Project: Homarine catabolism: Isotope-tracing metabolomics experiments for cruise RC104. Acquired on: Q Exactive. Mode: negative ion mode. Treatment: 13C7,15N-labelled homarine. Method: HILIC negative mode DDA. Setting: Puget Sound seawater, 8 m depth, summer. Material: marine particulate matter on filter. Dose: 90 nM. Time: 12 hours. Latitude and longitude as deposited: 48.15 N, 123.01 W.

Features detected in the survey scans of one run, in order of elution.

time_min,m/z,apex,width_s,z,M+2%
6.97,172.0619,2.2e4,9,-,-
6.97,116.0241,2.0e4,24,-,-
6.97,76.9867,1.5e4,25,-,-
6.97,157.0860,1.2e4,9,-,-
6.99,160.9532,1.6e4,23,-,-
7.02,135.0300,4.3e4,24,-,-
7.02,143.1066,4.2e4,135,-,-
7.02,212.1323,3.5e4,17,-,-
7.02,199.0093,2.3e4,16,-,-
7.02,211.7864,1.2e4,20,-,-
7.04,228.9314,4.4e4,68,-,-
7.04,212.1228,1.5e4,52,-,-
7.06,117.0544,1.9e4,33,-,-
7.08,162.9590,5.7e4,72,-,-
7.08,152.0012,2.0e4,28,-,-
7.10,61.0165,6.9e4,8,-,-
7.10,91.0207,5.6e4,146,-,-
7.10,194.9050,2.8e4,88,-,-
7.10,156.0556,1.2e4,22,-,-
7.12,122.9663,8.4e4,76,-,-
7.12,103.9188,7.7e4,8,-,-
7.12,108.0190,7.7e4,7,-,-
7.12,80.0104,7.3e4,160,-,-
7.12,150.0662,7.0e4,13,-,-
7.12,61.0169,6.9e4,12,-,-
7.12,147.0665,6.9e4,10,-,-
7.12,98.9477,6.8e4,56,-,-
7.12,95.0237,6.4e4,8,-,-
7.12,66.0084,6.1e4,7,-,-
7.12,177.0772,5.9e4,7,-,-
7.12,138.0661,5.7e4,11,-,-
7.12,135.0664,5.2e4,9,-,-
7.12,118.0034,5.0e4,5,-,-
7.12,160.0616,4.5e4,5,-,-
7.12,175.0616,4.3e4,5,-,-
7.12,162.0662,4.3e4,12,-,-
7.12,105.9881,4.2e4,30,-,-
7.12,97.0394,4.2e4,22,-,-
7.12,189.0773,3.6e4,13,-,-
7.12,149.0458,3.5e4,7,-,-
7.12,125.0344,3.4e4,6,-,-
7.12,87.0074,3.2e4,7,-,-
7.12,134.0712,3.1e4,10,-,-
7.12,113.0343,3.0e4,13,-,-
7.12,198.0778,3.0e4,14,-,-
7.12,172.0619,2.8e4,14,-,-
7.12,161.0455,2.7e4,7,-,-
7.12,140.0453,2.6e4,7,-,-
7.12,96.0078,2.5e4,24,-,-
7.12,146.0348,2.5e4,13,-,-
7.12,119.0238,2.4e4,15,-,-
7.12,152.0454,2.3e4,7,-,-
7.12,127.0501,2.3e4,16,-,-
7.12,164.0455,2.3e4,12,-,-
7.12,94.0285,2.0e4,8,-,-
7.12,134.0460,1.8e4,6,-,-
7.12,132.0191,1.8e4,29,-,-
7.12,110.0235,1.8e4,19,-,-
7.12,162.0775,1.8e4,17,-,-
7.12,109.0758,1.7e4,13,-,-
7.12,157.0108,1.2e4,14,-,-
7.15,115.0056,1.2e4,30,-,-
7.17,199.0368,4.8e4,32,-,-
7.17,199.0095,3.3e4,20,-,-
7.19,148.0505,5.8e4,5,-,-
7.19,157.0509,5.1e4,11,-,-
7.19,186.0776,3.4e4,8,-,-
7.19,173.0823,2.8e4,13,-,-
7.19,173.0460,2.0e4,16,-,-
7.19,165.0772,1.6e4,7,-,-
7.19,190.0725,1.5e4,11,-,-
7.19,110.0428,1.5e4,29,-,-
7.19,101.0343,1.4e4,66,-,-
7.22,130.0398,8.0e4,5,-,-
7.22,118.0398,7.7e4,6,-,-
7.22,171.0666,6.3e4,7,-,-
7.22,96.9761,6.3e4,12,-,-
7.22,108.0554,4.2e4,11,-,-
7.22,90.0084,3.5e4,11,-,-
7.22,116.0241,2.4e4,5,-,-
7.22,133.0395,2.3e4,17,-,-
7.22,118.9408,1.9e4,74,-,-
7.26,96.9343,2.5e4,12,-,-
7.28,212.2361,3.6e4,9,-,-
7.28,77.9683,1.3e4,43,-,-
7.28,170.9958,1.3e4,41,-,-
7.28,305.1115,1.2e4,18,-,-
7.32,212.1324,3.2e4,14,-,-
7.32,222.9141,2.4e4,70,-,-
7.32,211.0664,1.3e4,10,-,-
7.39,141.0002,7.8e4,80,-,-
7.39,112.9843,1.4e4,83,-,-
7.42,61.0166,8.3e4,8,-,-
7.42,95.9747,5.3e4,112,-,-
7.44,211.2786,5.5e4,15,-,-
7.44,156.9421,3.6e4,62,-,-
7.44,125.8988,1.3e4,27,-,-
7.45,212.8742,5.4e4,10,-,-
7.45,133.0508,3.8e4,10,-,-
7.45,134.8637,1.5e4,58,-,-
7.45,104.0241,1.4e4,16,-,-
7.45,69.0081,1.2e4,12,-,-
7.48,76.9867,1.8e4,21,-,-
7.48,139.9164,1.5e4,49,-,-
7.48,124.0003,1.3e4,17,-,-
7.48,98.0347,1.2e4,25,-,-
7.50,155.0815,1.8e4,13,-,-
7.50,250.0364,1.2e4,15,-,-
7.50,119.0238,1.2e4,58,-,-
7.50,135.0552,1.2e4,17,-,-
7.52,130.0861,8.8e4,25,-,-
7.52,98.9477,5.1e4,75,-,-
7.52,133.0507,4.3e4,5,-,-
7.52,130.0398,4.0e4,16,-,-
7.52,159.0666,3.1e4,17,-,-
7.52,212.0252,1.6e4,22,-,-
7.52,190.0725,1.3e4,12,-,-
7.54,246.9294,3.0e4,63,-,-
7.54,147.0665,2.9e4,17,-,-
7.56,61.1150,6.6e4,8,-,-
7.56,211.2791,4.0e4,8,-,-
7.56,131.0351,3.5e4,5,-,-
7.56,146.0349,1.2e4,22,-,-
7.59,105.9881,5.2e4,42,-,-
7.61,121.0282,2.7e4,35,-,-
7.61,94.9917,1.7e4,67,-,-
7.63,61.0168,9.1e4,8,-,-
7.63,154.9463,1.8e4,130,-,-
7.63,125.8991,1.4e4,10,-,-
7.65,157.0147,8.1e4,173,-,-
7.65,61.0361,3.2e4,28,-,-
7.67,61.0364,2.1e4,12,-,-
7.67,161.0445,2.0e4,37,-,-
7.74,96.9761,6.8e4,37,-,-
7.74,160.0604,5.7e4,18,-,-
7.74,129.0181,1.6e4,24,-,-
7.76,133.0589,1.5e4,38,-,-
7.78,131.0351,6.6e4,5,-,-
7.78,121.0507,6.1e4,8,-,-
7.78,143.9145,2.7e4,80,-,-
7.78,133.0395,1.5e4,49,-,-
7.78,108.0383,1.4e4,22,-,-
7.80,158.0072,5.6e4,211,-,-
7.80,212.1307,3.7e4,15,-,-
7.80,134.0477,1.5e4,7,-,-
7.80,129.0310,1.3e4,11,-,-
7.83,209.9682,2.2e4,13,-,-
7.83,158.9553,1.5e4,29,-,-
7.83,157.0108,1.3e4,18,-,-
7.85,146.0348,1.8e4,10,-,-
7.85,125.9896,1.3e4,8,-,-
7.87,61.1149,8.4e4,9,-,-
7.87,144.9743,5.0e4,104,-,-
7.87,211.2787,4.6e4,16,-,-
7.87,146.9722,2.3e4,16,-,-
7.87,106.9795,1.9e4,13,-,-
7.87,129.0310,1.9e4,12,-,-
7.87,114.9005,1.9e4,38,-,-
7.87,122.9745,1.2e4,17,-,-
7.90,170.9959,5.3e4,16,-,-
7.90,164.9703,2.9e4,17,-,-
7.90,79.9560,1.9e4,27,-,-
7.90,116.9583,1.8e4,39,-,-
7.90,150.0161,1.7e4,18,-,-
7.90,102.9874,1.7e4,51,-,-
7.90,160.0506,1.6e4,9,-,-
7.90,258.0442,1.5e4,31,-,-
7.90,152.0455,1.5e4,5,-,-
7.92,133.0508,7.8e4,20,-,-
7.92,118.0398,4.7e4,19,-,-
7.92,139.0501,1.8e4,8,-,-
7.92,103.0387,1.3e4,18,-,-
7.92,61.0025,1.3e4,33,-,-
7.93,160.9532,1.5e4,10,-,-
7.93,161.0822,1.3e4,26,-,-
7.95,61.1151,8.6e4,4,-,-
7.95,212.1323,3.5e4,10,-,-
7.95,96.9835,2.8e4,36,-,-
7.95,99.9245,2.7e4,60,-,-
7.95,212.1223,1.5e4,31,-,-
7.97,212.0269,1.5e4,33,3,-
8.00,139.0154,3.0e4,14,-,-
8.00,121.0282,2.7e4,16,-,-
8.00,148.0426,2.2e4,17,-,-
8.02,235.9531,2.3e4,36,-,-
8.02,198.9553,1.6e4,38,-,-
8.02,78.9655,1.3e4,19,-,-
8.04,61.1149,8.1e4,4,-,-
8.04,130.0398,4.0e4,9,-,-
8.04,165.0771,1.6e4,19,-,-
8.04,174.0776,1.2e4,17,-,-
8.07,61.0167,7.9e4,11,-,-
8.09,105.9881,4.5e4,60,-,-
8.09,139.0154,3.2e4,17,-,-
8.09,164.0343,2.2e4,63,-,-
8.11,141.0002,7.3e4,8,-,-
8.11,162.0411,1.9e4,18,-,-
8.11,71.0125,1.6e4,43,-,-
8.11,311.1683,1.4e4,51,-,-
8.13,96.9761,8.1e4,118,-,-
